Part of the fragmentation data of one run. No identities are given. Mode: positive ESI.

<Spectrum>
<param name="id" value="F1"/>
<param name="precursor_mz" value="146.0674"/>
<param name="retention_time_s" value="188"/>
<mzs>77.0461 91.0593 95.0519 101.0436 103.0605 105.0511 117.0630 118.0696 119.0536 128.0546 129.0513 130.0495 146.0649</mzs>
<intensities>586 1530 271 432 292 823 1082 633 230 10000 3423 590 4338</intensities>
</Spectrum>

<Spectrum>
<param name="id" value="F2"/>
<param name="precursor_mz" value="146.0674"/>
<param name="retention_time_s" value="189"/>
<mzs>75.0294 77.0449 91.0596 95.0543 101.0441 103.0594 105.0494 117.0615 118.0698 128.0544 129.0510 130.0476 146.0650</mzs>
<intensities>246 297 1406 203 416 221 635 870 386 10000 2971 684 4094</intensities>
</Spectrum>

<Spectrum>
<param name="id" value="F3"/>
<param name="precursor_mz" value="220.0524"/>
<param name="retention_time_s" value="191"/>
<mzs>105.0758 107.0555 110.0712 115.0574 116.0545 118.0696 128.0542 129.0605 130.0695 132.0481 144.0505 145.0572 146.0639 147.0687 160.0809 162.0593 184.0095 199.0403 202.0233 218.0135</mzs>
<intensities>555 1046 644 536 561 880 3374 944 2061 1511 701 1550 10000 612 1154 4395 982 485 2544 886</intensities>
</Spectrum>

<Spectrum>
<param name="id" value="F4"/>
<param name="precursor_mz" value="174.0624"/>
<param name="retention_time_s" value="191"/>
<mzs>91.0596 104.0559 105.0493 117.0619 118.0717 128.0538 129.0537 132.0490 146.0646</mzs>
<intensities>941 1537 504 829 1371 10000 1641 3767 9658</intensities>
</Spectrum>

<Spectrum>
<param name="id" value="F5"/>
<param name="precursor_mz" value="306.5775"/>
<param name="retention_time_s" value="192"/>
<mzs>72.0871 84.0862 86.1032 120.0856 128.0535 129.1076 130.0719 146.0653 147.0678 159.0962 162.0608 188.0755 189.0789 192.0713 202.0208 220.0337 230.0184 238.0415 240.0575 248.0295 266.0376 284.0483</mzs>
<intensities>757 1093 921 682 800 1465 613 10000 1090 1442 554 2852 710 969 662 1801 608 2288 785 1836 3105 657</intensities>
</Spectrum>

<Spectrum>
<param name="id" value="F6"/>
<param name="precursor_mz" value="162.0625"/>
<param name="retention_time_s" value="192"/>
<mzs>89.0442 116.0546 117.0579 134.0648 144.0492 145.0527 154.0450 162.0597</mzs>
<intensities>2467 10000 724 502 7744 568 245 7856</intensities>
</Spectrum>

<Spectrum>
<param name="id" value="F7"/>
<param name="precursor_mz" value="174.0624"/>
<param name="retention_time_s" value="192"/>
<mzs>91.0595 99.0111 104.0541 105.0515 105.0728 117.0625 118.0701 128.0544 129.0492 132.0488 146.0646 147.0671</mzs>
<intensities>823 287 1054 600 305 335 1136 10000 1512 4353 7812 518</intensities>
</Spectrum>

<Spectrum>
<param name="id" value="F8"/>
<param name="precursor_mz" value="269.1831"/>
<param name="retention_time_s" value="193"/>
<mzs>81.0766 93.0750 95.0909 105.0751 107.0909 109.1068 119.0904 121.1054 131.0901 133.1059 135.0858 145.1061 147.1210 149.1016 159.1212 173.1370 175.1187 179.1108 191.1468 193.1256 209.1146 233.1583</mzs>
<intensities>3068 3463 5074 6311 6003 3673 4589 3960 3761 10000 4270 5356 7118 4260 3288 4997 5621 6603 4061 4005 3193 3437</intensities>
</Spectrum>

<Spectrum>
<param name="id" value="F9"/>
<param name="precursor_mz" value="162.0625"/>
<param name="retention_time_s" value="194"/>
<mzs>89.0443 116.0546 117.0582 134.0652 144.0493 145.0523 154.0452 162.0596</mzs>
<intensities>2532 10000 635 484 7578 629 262 7651</intensities>
</Spectrum>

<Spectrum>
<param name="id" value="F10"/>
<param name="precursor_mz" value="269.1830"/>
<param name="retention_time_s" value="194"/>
<mzs>81.0760 93.0762 95.0913 105.0755 107.0907 109.0702 109.1067 119.0892 121.1056 131.0910 133.1063 135.0850 145.1067 147.1209 149.1000 163.1522 173.1362 175.1186 179.1108 191.1462 209.1105 233.1573</mzs>
<intensities>2480 4187 4622 4768 5713 2419 3696 3975 3093 3035 10000 4023 3579 5063 3093 2766 3564 2957 5532 2603 3667 2998</intensities>
</Spectrum>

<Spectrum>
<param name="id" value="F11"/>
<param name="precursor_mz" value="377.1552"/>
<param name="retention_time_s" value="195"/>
<mzs>172.0912 190.1013 198.0710 200.0857 216.0811 243.0912 244.0935 359.1378</mzs>
<intensities>1735 201 458 690 1282 10000 1215 484</intensities>
</Spectrum>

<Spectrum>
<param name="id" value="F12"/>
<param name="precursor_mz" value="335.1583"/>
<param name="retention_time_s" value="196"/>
<mzs>84.0881 105.0748 110.0757 120.0851 123.0493 124.0521 129.1070 135.0849 137.0656 149.0645 151.0811 160.0559 161.0635 163.0804 175.0460 175.0798 176.0835 189.0944 193.0914 203.0617 207.0698 299.1298</mzs>
<intensities>451 481 594 724 7466 457 709 466 1423 3945 440 919 1033 3318 567 10000 1646 621 701 462 734 741</intensities>
</Spectrum>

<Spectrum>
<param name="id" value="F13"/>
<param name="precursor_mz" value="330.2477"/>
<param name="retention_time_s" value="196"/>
<mzs>70.0713 72.0870 84.0873 86.1022 107.0564 110.0762 120.0850 123.0496 125.0759 129.1069 130.0916 136.0801 144.0845 149.0661 151.0547 156.0800 169.1373 170.0657 185.1699 217.1593 231.1755 268.1325</mzs>
<intensities>2098 2681 1843 10000 1058 3157 1832 2292 1528 1960 1080 1035 1351 941 2188 1146 3179 1378 6289 1700 1987 8457</intensities>
</Spectrum>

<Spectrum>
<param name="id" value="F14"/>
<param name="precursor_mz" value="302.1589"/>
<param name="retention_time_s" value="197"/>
<mzs>70.0726 84.0857 114.0605 116.0756 125.0750 130.0706 132.0855 133.0889 142.0692 144.0847 146.0644 159.0961 160.0985 170.0644 231.1242 285.1267</mzs>
<intensities>390 342 761 790 293 1138 3047 375 589 864 306 10000 899 1366 626 510</intensities>
</Spectrum>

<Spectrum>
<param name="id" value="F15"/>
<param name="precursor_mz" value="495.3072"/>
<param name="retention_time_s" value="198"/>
<mzs>98.1016 100.0805 112.1162 129.1430 136.0805 155.1227 169.1382 213.0929 225.0942 229.2063 253.0878 271.0993 324.1614 350.1781 421.2140 422.2166 452.2559 453.2587 466.2724 467.2749 478.2714 479.2753</mzs>
<intensities>806 1089 1954 1543 1010 3447 802 854 1887 955 1019 1007 747 1838 3129 1338 3478 1335 10000 4041 4409 1705</intensities>
</Spectrum>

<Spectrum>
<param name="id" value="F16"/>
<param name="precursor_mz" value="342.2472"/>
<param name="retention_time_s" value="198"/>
<mzs>70.0713 84.0879 85.0333 86.1020 105.0748 110.0761 116.0752 117.0786 120.0857 129.1065 130.0920 133.0688 136.0834 140.0711 161.0634 166.0554 187.1456 199.1832 210.0814 227.1819 229.1581 340.1839</mzs>
<intensities>2935 3425 2808 10000 1688 2683 7754 1093 2311 2766 1198 3054 1541 1107 1415 1779 2367 4832 1169 1261 1267 1996</intensities>
</Spectrum>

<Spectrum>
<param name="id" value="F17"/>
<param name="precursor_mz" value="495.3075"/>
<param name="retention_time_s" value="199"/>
<mzs>84.0866 100.0811 112.1172 129.1430 155.1226 169.1374 171.1535 213.0945 225.0943 229.2061 253.0903 271.1003 324.1635 350.1772 421.2146 422.2174 452.2561 453.2608 466.2719 467.2746 478.2718 479.2745</mzs>
<intensities>706 1657 2725 1730 4085 779 623 893 2617 1031 1183 1030 847 1754 3877 895 2668 1261 10000 3311 4444 1640</intensities>
</Spectrum>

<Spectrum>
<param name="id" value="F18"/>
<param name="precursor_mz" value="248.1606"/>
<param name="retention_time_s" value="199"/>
<mzs>84.0869 91.0602 103.0591 104.0673 107.0550 110.1006 112.1171 113.0758 119.0545 120.0629 129.1436 131.0533 155.1227 179.0880 182.0773 197.0990 207.0844 210.0722 211.0755 212.1778 225.0946 226.0970</mzs>
<intensities>1174 978 817 702 1505 456 1978 800 652 954 588 1199 5762 722 869 694 539 1522 512 471 10000 1383</intensities>
</Spectrum>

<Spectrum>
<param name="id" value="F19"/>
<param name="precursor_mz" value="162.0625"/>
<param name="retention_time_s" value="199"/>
<mzs>77.0449 89.0444 91.0598 93.0631 94.0703 95.0531 104.0546 105.0505 110.0650 116.0544 117.0608 118.0696 119.0533 122.0650 128.0553 134.0635 136.0804 144.0488 145.0509 146.0649 154.0445 162.0594</mzs>
<intensities>318 1869 2057 408 2625 290 1876 892 288 10000 1338 3850 851 6406 406 934 782 7725 398 2384 278 8574</intensities>
</Spectrum>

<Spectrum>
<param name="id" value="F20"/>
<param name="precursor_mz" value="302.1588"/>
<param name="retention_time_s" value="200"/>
<mzs>84.0858 86.1016 110.0759 114.0601 116.0747 120.0867 125.0746 130.0690 132.0855 136.0815 142.0715 143.1221 144.0860 144.1421 159.0964 160.0799 160.0995 161.0646 170.0648 172.0820 283.1095 285.1270</mzs>
<intensities>799 1637 495 644 1227 365 583 1270 3032 430 849 2637 781 1074 10000 441 1103 410 1642 385 401 477</intensities>
</Spectrum>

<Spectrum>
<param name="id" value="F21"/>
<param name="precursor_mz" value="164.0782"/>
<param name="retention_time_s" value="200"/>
<mzs>77.0450 89.0443 91.0600 93.0626 94.0706 95.0547 104.0549 105.0508 116.0547 117.0618 118.0700 119.0541 119.0731 122.0651 123.0684 128.0546 134.0651 136.0805 144.0486 146.0650 162.0598 164.0754</mzs>
<intensities>362 376 2717 492 3247 400 2844 945 1388 1382 4629 1285 320 8501 620 573 504 1015 641 3005 895 10000</intensities>
</Spectrum>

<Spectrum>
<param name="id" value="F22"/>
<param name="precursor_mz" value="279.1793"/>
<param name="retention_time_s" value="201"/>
<mzs>69.0762 84.0878 86.1025 87.1046 95.0941 103.0601 108.0858 110.0782 120.0864 121.0861 130.0712 136.0828 145.0718 164.0754 166.0920 167.0857 191.0759 220.0309 238.0423 256.0539 262.1090 277.1950</mzs>
<intensities>576 711 10000 891 350 719 350 387 6895 496 806 610 366 1696 1154 411 576 366 337 637 400 1106</intensities>
</Spectrum>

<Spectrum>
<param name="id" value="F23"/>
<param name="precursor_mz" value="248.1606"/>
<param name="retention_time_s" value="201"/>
<mzs>84.0868 91.0600 103.0578 104.0673 107.0540 112.1178 113.0754 119.0541 120.0629 129.1435 131.0544 155.1227 179.0890 181.0721 182.0757 197.0986 197.1332 207.0854 210.0719 211.0789 225.0950 226.0975</mzs>
<intensities>1919 1357 790 727 1022 2292 1078 559 761 706 1434 6035 959 453 632 665 580 481 1203 580 10000 1376</intensities>
</Spectrum>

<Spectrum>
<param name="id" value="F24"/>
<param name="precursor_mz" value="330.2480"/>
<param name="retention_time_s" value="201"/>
<mzs>72.0875 84.0862 86.1023 110.0764 120.0864 122.0665 123.0679 129.1079 132.1063 136.0822 146.0658 164.0752 165.0784 166.0815 171.1541 172.1555 173.1338 185.1695 199.1486 231.1738 240.1066 256.0558</mzs>
<intensities>4912 360 973 555 730 464 387 597 625 461 300 10000 6641 547 5356 385 785 374 732 891 545 378</intensities>
</Spectrum>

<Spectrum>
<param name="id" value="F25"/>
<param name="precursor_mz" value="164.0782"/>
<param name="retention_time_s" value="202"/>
<mzs>77.0447 89.0449 91.0599 93.0633 94.0707 95.0549 104.0550 105.0510 116.0546 117.0623 118.0703 119.0543 119.0727 122.0653 123.0680 128.0548 134.0650 136.0804 144.0493 146.0650 162.0598 164.0756</mzs>
<intensities>410 320 2742 332 3660 331 3240 1075 1193 1404 4302 1169 426 9619 665 556 487 1199 475 2922 667 10000</intensities>
</Spectrum>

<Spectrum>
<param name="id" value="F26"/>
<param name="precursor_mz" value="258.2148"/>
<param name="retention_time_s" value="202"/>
<mzs>70.0715 81.0764 95.0909 222.1894 223.1926 240.2000 241.2033 258.2109</mzs>
<intensities>320 372 551 3499 504 10000 1030 3950</intensities>
</Spectrum>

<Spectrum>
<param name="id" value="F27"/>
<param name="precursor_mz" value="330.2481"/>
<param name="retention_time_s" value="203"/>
<mzs>72.0874 84.0870 86.1024 87.0616 110.0748 120.0857 123.0493 128.1133 129.1101 130.0688 136.0791 159.0952 160.0929 164.0752 165.0787 171.1547 173.1331 199.1490 268.1008 288.2094 313.1223 328.1986</mzs>
<intensities>1514 1306 4792 548 619 1482 600 1982 558 627 416 445 448 4888 2627 1675 10000 416 561 408 453 469</intensities>
</Spectrum>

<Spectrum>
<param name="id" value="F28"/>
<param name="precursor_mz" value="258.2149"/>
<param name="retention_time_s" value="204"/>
<mzs>70.0712 81.0758 95.0906 109.1059 140.1127 194.1937 222.1892 223.1912 240.1996 241.2031</mzs>
<intensities>481 467 700 222 202 208 3958 471 10000 1002</intensities>
</Spectrum>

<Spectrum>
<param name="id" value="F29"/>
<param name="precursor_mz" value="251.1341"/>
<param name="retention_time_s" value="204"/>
<mzs>84.0862 86.1023 107.0646 110.0748 120.0857 135.1220 136.1252 137.1114 138.1176 149.1130 169.0241 177.0265 187.0112 187.0357 205.0214 209.0471 211.0376 223.0320 225.0947 233.1702 236.0448 241.0412</mzs>
<intensities>3075 1643 1503 3188 1615 1825 1672 9582 1560 1966 1713 2964 1728 1939 4985 2261 1854 10000 2276 3090 1531 7104</intensities>
</Spectrum>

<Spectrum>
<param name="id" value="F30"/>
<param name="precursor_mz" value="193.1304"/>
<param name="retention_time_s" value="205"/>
<mzs>77.0432 79.0592 81.0771 83.0556 91.0601 93.0757 95.0526 105.0517 105.0755 107.0538 107.0901 118.0699 128.0545 129.0575 131.0918 133.1062 135.0466 135.1217 146.0647 147.0657 149.1081 191.1585</mzs>
<intensities>679 1790 747 663 2832 3416 553 2527 2915 1305 3501 1105 6333 905 911 3931 1005 10000 7983 1589 611 3706</intensities>
</Spectrum>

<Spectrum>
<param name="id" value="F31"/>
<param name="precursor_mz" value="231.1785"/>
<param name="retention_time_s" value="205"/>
<mzs>72.0871 73.0900 84.0880 86.1017 91.0590 105.0745 117.0780 132.1060 133.1033 134.0910 146.1021 151.1159 157.1011 172.0801 187.0870 199.0719 205.1025 211.0823 212.0821 213.0951 218.1581 225.0977</mzs>
<intensities>10000 654 342 2312 346 962 380 1173 616 376 316 582 342 325 414 316 1431 1278 359 975 316 401</intensities>
</Spectrum>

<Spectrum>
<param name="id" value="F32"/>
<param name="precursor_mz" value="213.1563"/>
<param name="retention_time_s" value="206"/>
<mzs>79.0603 81.0767 83.0554 91.0596 93.0752 95.0543 97.0707 105.0500 105.0752 107.0537 107.0908 111.0853 125.0633 133.1060 135.1216 136.1249 139.0789 149.1373 153.1325 177.1308 195.0961</mzs>
<intensities>1531 320 483 954 2888 262 427 638 443 209 1851 204 219 1138 10000 671 201 570 274 317 217</intensities>
</Spectrum>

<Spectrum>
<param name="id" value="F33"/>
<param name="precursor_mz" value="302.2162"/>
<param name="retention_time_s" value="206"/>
<mzs>75.0618 84.0865 86.1021 87.1062 102.0962 103.0587 107.0538 110.0761 120.0861 123.1216 129.1064 132.1059 143.1227 144.1272 159.0931 171.1167 189.1273 195.0137 202.1108 216.1263 218.1576 283.1515</mzs>
<intensities>486 730 8638 446 634 306 385 425 1670 376 977 1033 10000 542 396 365 292 365 681 296 1199 398</intensities>
</Spectrum>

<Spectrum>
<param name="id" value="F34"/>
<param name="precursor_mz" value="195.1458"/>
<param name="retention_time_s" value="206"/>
<mzs>77.0449 79.0601 81.0759 83.0550 91.0599 93.0753 95.0550 97.0709 105.0493 105.0747 107.0535 107.0903 119.0660 131.0887 133.1062 135.0483 135.1214 136.1252 147.0678 149.1378</mzs>
<intensities>340 1254 484 446 900 2394 701 364 555 842 558 1517 214 208 888 375 10000 529 222 336</intensities>
</Spectrum>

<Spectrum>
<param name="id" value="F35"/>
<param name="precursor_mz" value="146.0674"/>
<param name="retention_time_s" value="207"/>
<mzs>101.0438 105.0501 119.0538 128.0543 129.0510 130.0467 146.0648</mzs>
<intensities>277 499 264 10000 2517 340 4790</intensities>
</Spectrum>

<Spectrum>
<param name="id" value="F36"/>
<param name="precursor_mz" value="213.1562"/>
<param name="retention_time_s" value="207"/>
<mzs>77.0438 79.0603 81.0751 83.0546 91.0588 93.0753 95.0540 95.0905 97.0701 105.0500 105.0748 107.0911 109.0694 131.0899 133.1062 135.1215 136.1256 139.0800 149.1369 151.1173 159.1204 177.1331</mzs>
<intensities>363 2032 433 511 1322 2578 357 392 595 979 575 2257 286 315 1759 10000 673 409 606 492 289 283</intensities>
</Spectrum>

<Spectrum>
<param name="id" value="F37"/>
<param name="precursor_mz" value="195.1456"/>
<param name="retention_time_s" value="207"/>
<mzs>67.0622 79.0606 81.0773 91.0604 93.0753 95.0539 97.0702 105.0497 105.0754 107.0891 111.0865 119.0897 128.0580 133.0696 133.1065 135.0495 135.1209 136.1278</mzs>
<intensities>541 2048 714 1477 3423 1273 554 1131 1934 1760 439 359 430 373 2620 887 10000 590</intensities>
</Spectrum>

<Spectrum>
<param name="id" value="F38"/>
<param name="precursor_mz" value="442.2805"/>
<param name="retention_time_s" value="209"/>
<mzs>72.0872 107.0543 149.0645 205.1378 206.1217 207.1250 220.1372 223.1484 276.2107 277.1952 278.1971 294.2209 295.2245 425.2463 426.2495</mzs>
<intensities>509 1107 454 1704 10000 1439 770 427 1148 1519 299 1013 216 827 274</intensities>
</Spectrum>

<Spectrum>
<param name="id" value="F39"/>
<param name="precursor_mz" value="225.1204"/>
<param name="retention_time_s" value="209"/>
<mzs>91.0593 105.0757 107.0903 109.0699 116.0569 117.0587 119.0900 121.1072 131.0903 133.1062 134.0652 135.0679 137.1010 144.0501 145.0525 149.0476 160.0805 161.1016 162.0590 163.0629 164.0681 167.0750</mzs>
<intensities>2484 875 620 898 580 780 4563 748 704 1533 903 1295 2059 1119 1644 714 780 633 4121 10000 966 772</intensities>
</Spectrum>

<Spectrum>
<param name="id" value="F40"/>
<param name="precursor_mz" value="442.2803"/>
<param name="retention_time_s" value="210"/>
<mzs>72.0866 107.0542 112.1162 149.0644 205.1373 206.1215 207.1244 220.1369 223.1480 276.2108 277.1949 278.1971 294.2206 425.2460 426.2500</mzs>
<intensities>425 1396 200 471 1687 10000 1390 715 429 1080 1467 284 981 733 244</intensities>
</Spectrum>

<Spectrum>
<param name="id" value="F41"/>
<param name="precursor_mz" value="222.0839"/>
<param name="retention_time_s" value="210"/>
<mzs>107.0535 116.0547 134.0647 144.0494 148.0441 162.0594 163.0630</mzs>
<intensities>378 748 1248 1768 525 10000 554</intensities>
</Spectrum>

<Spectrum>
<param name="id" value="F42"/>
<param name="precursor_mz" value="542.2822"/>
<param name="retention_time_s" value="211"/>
<mzs>86.1021 117.0596 152.0759 166.0905 187.1483 199.1481 200.0953 215.1434 218.1063 236.1165 237.1198 246.1003 265.1578 269.1529 279.1724 295.1679 313.1789 331.1897 349.1996 350.2053 377.1959 458.2303</mzs>
<intensities>634 545 519 518 1891 556 852 967 1161 10000 1111 520 1172 546 1107 779 1422 901 2384 586 637 788</intensities>
</Spectrum>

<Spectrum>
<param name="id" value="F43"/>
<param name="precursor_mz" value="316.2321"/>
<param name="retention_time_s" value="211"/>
<mzs>84.0848 86.1025 110.0765 120.0847 130.0705 130.0888 132.0862 132.1077 137.0651 144.0854 146.0629 151.0818 157.1378 159.0963 167.0744 170.0622 179.0745 188.0743 193.0908 225.0799 226.0891 245.1392</mzs>
<intensities>1034 10000 1573 1144 1920 897 2085 886 2228 1161 1804 1787 5830 4060 2145 1238 7495 3696 847 4043 1771 4434</intensities>
</Spectrum>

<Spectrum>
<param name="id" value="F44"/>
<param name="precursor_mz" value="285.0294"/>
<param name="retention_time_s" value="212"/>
<mzs>84.0860 92.0549 93.0575 108.0498 109.0514 110.0654 120.0607 130.0217 156.0161 157.0183 158.0116 184.0805</mzs>
<intensities>310 8130 318 10000 391 1155 432 931 9233 415 244 221</intensities>
</Spectrum>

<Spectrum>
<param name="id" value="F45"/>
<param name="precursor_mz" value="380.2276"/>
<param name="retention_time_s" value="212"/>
<mzs>74.0664 86.1021 101.0762 120.0858 124.1173 142.1274 143.1236 166.0910 169.1385 187.1485 188.1517 215.1434</mzs>
<intensities>319 1863 778 603 209 1724 734 386 291 10000 999 345</intensities>
</Spectrum>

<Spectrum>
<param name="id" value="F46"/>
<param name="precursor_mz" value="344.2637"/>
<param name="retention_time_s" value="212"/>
<mzs>70.0721 72.0872 84.0867 86.1025 110.0759 120.0867 130.0746 132.1073 146.0626 154.1256 175.1168 183.1561 185.1686 186.1728 187.1469 204.0673 213.1634 229.1584 230.1639 245.1880 256.0563 342.1787</mzs>
<intensities>875 2708 553 10000 407 310 519 487 370 361 314 967 4636 690 439 638 636 2462 504 870 314 419</intensities>
</Spectrum>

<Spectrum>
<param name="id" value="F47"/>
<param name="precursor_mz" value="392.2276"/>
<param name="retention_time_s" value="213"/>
<mzs>86.0656 86.1019 88.0814 98.1017 99.1055 113.0765 120.0855 132.0853 136.0806 142.1277 155.1221 166.0901 171.1538 172.1572 178.0906 181.1391 183.1179 199.1486 200.1506 227.1440 319.1764 320.1790</mzs>
<intensities>692 1840 983 8008 386 357 1460 345 301 469 1595 788 4211 344 298 536 348 10000 889 499 1247 298</intensities>
</Spectrum>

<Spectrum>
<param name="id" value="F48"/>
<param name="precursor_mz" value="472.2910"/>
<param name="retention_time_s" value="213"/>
<mzs>72.0873 86.1025 107.0540 137.0644 182.0526 205.1376 206.1216 207.1250 220.1373 235.1479 236.1321 237.1358 250.1482 253.1600 276.2117 277.1939 294.2206 306.2214 307.2063 324.2303 455.2569 456.2597</mzs>
<intensities>1335 545 1104 2445 566 1509 9893 1906 839 2218 10000 1549 757 611 1194 1755 1110 1713 1534 1338 1838 975</intensities>
</Spectrum>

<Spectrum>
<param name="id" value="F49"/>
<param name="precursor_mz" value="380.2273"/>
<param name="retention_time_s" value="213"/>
<mzs>74.0663 86.1021 101.0762 120.0851 124.1168 126.1333 142.1275 143.1236 166.0906 169.1384 187.1484 188.1513 215.1432</mzs>
<intensities>417 2457 1223 740 278 241 1871 939 415 301 10000 1083 269</intensities>
</Spectrum>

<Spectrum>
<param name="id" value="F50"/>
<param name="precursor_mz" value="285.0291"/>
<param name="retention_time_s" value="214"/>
<mzs>80.0562 92.0548 93.0571 108.0494 109.0521 110.0648 120.0601 130.0217 132.0186 152.0209 156.0159 157.0176 158.0133</mzs>
<intensities>225 6274 410 10000 522 935 475 1265 389 468 9370 366 218</intensities>
</Spectrum>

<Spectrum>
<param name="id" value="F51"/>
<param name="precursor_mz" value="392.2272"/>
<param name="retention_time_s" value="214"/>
<mzs>84.0872 86.0642 86.1018 88.0812 98.1015 99.1051 110.0747 120.0864 132.0865 136.0821 142.1276 155.1226 166.0892 171.1540 177.0581 181.1378 183.1169 199.1486 200.1509 227.1421 235.1225 319.1766</mzs>
<intensities>442 488 1880 785 7134 704 356 2107 343 380 421 2040 688 3335 357 562 512 10000 1361 540 612 3630</intensities>
</Spectrum>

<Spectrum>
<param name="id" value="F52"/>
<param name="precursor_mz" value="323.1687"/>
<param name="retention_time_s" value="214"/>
<mzs>96.0857 120.0858 124.0805 136.0803 164.0751 165.0777 182.0851</mzs>
<intensities>364 214 2314 3843 10000 616 1675</intensities>
</Spectrum>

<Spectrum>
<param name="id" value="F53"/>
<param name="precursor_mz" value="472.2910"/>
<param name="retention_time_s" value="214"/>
<mzs>84.0866 86.1029 107.0543 120.0853 137.0647 177.0588 205.1388 206.1212 207.1237 213.1292 235.1470 236.1319 237.1334 265.0971 277.1990 294.2196 295.1014 306.2208 307.2057 455.2556 469.1612 470.1642</mzs>
<intensities>1249 1992 1370 1954 2869 2079 1923 9214 1411 1217 1941 10000 1798 1263 2144 1471 1185 1083 1180 2283 1664 1572</intensities>
</Spectrum>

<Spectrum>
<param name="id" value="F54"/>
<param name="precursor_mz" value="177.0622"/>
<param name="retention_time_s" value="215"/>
<mzs>63.0292 77.0445 78.0524 89.0441 90.0485 91.0586 93.0748 97.9955 105.0397 106.0462 117.0383 118.0416 134.0408 135.0468 142.0417 145.0338 149.0648 162.0372 177.0587</mzs>
<intensities>285 201 1289 10000 500 445 219 328 986 1857 6030 737 3896 387 235 3699 3118 294 1399</intensities>
</Spectrum>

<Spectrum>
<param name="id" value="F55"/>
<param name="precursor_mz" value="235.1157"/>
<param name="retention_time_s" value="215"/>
<mzs>116.0544 117.0387 118.0692 120.0862 131.0765 137.0643 145.0321 145.0801 146.0868 147.0963 148.0993 161.1122 163.0910 173.0752 174.0815 177.0577 189.1062 191.0846 192.0905 202.0787 217.1008 218.1040</mzs>
<intensities>743 322 2795 541 329 353 317 2507 776 5347 435 2412 447 5039 1135 418 2903 10000 620 462 4158 589</intensities>
</Spectrum>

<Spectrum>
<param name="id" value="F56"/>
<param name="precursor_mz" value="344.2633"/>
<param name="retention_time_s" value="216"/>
<mzs>72.0872 84.0863 86.1021 110.0770 119.0894 120.0862 132.1072 137.1007 149.0633 159.1220 177.0566 182.0550 183.0555 183.1540 185.1686 186.1683 208.0360 209.0339 213.1615 229.1578 231.1749 245.1893</mzs>
<intensities>2229 642 10000 972 679 823 1147 614 558 558 614 963 748 573 6772 698 661 976 951 689 1854 1266</intensities>
</Spectrum>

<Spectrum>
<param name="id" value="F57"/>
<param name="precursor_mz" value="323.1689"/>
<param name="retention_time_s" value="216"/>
<mzs>83.0912 84.0872 91.0592 96.0871 120.0857 124.0800 126.0959 129.1059 136.0807 137.0644 137.0832 137.1115 140.0758 145.0321 150.1328 158.1004 162.0994 164.0752 165.0605 165.0769 182.0854 321.2242</mzs>
<intensities>675 285 327 342 692 2571 1783 475 6821 1190 454 369 283 315 360 356 521 10000 836 763 3801 483</intensities>
</Spectrum>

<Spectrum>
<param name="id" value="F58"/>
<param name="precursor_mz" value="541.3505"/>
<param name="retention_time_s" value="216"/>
<mzs>86.1011 100.0813 116.0764 120.0862 136.0797 169.1384 171.1537 187.1479 200.0971 206.1217 214.1238 227.1798 236.1187 257.0931 265.1575 277.1954 279.1748 313.1756 327.2049 393.2900 425.2439 539.2725</mzs>
<intensities>1712 8290 1317 1790 1566 1225 9448 1795 1545 10000 3221 1817 4335 2264 1418 4807 1317 1492 1220 1974 2470 4371</intensities>
</Spectrum>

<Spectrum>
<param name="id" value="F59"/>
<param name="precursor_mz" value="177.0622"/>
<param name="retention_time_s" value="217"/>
<mzs>77.0458 78.0530 79.0613 89.0445 90.0481 91.0605 95.0541 104.0549 105.0385 106.0465 117.0379 118.0416 129.0313 134.0414 135.0459 145.0325 147.0956 149.0641 150.0684 155.0456 162.0361 177.0594</mzs>
<intensities>470 1962 490 10000 526 715 623 409 1175 1583 6904 945 460 4519 725 3975 495 3518 470 495 480 1251</intensities>
</Spectrum>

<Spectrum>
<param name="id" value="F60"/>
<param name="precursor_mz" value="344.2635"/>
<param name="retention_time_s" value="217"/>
<mzs>70.0723 72.0872 84.0866 86.1024 87.1061 110.0763 119.0893 120.0847 130.0914 132.1067 137.1012 182.0526 183.0563 183.1530 185.1689 186.1749 208.0304 209.0339 213.1655 231.1747 245.1896 255.0673</mzs>
<intensities>536 2751 863 10000 667 776 640 803 428 997 662 1114 732 490 6216 531 564 969 754 444 1487 986</intensities>
</Spectrum>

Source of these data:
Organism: Mus musculus
Acquired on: impact
Study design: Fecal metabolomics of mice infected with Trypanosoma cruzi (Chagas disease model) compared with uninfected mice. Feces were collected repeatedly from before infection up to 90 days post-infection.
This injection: infection phase: post; health: Chagas disease (infected); time: day 24 post-infection; extract: 50% methanol; material: feces; method: LC-MS C18 positive ESI, maXis Impact; latitude and longitude as deposited: 32.84 N, 117.26 W; treatment: Trypanosoma cruzi infection (CL+Luc)
Keywords: Chagas, fecal, Trypanosoma cruzi
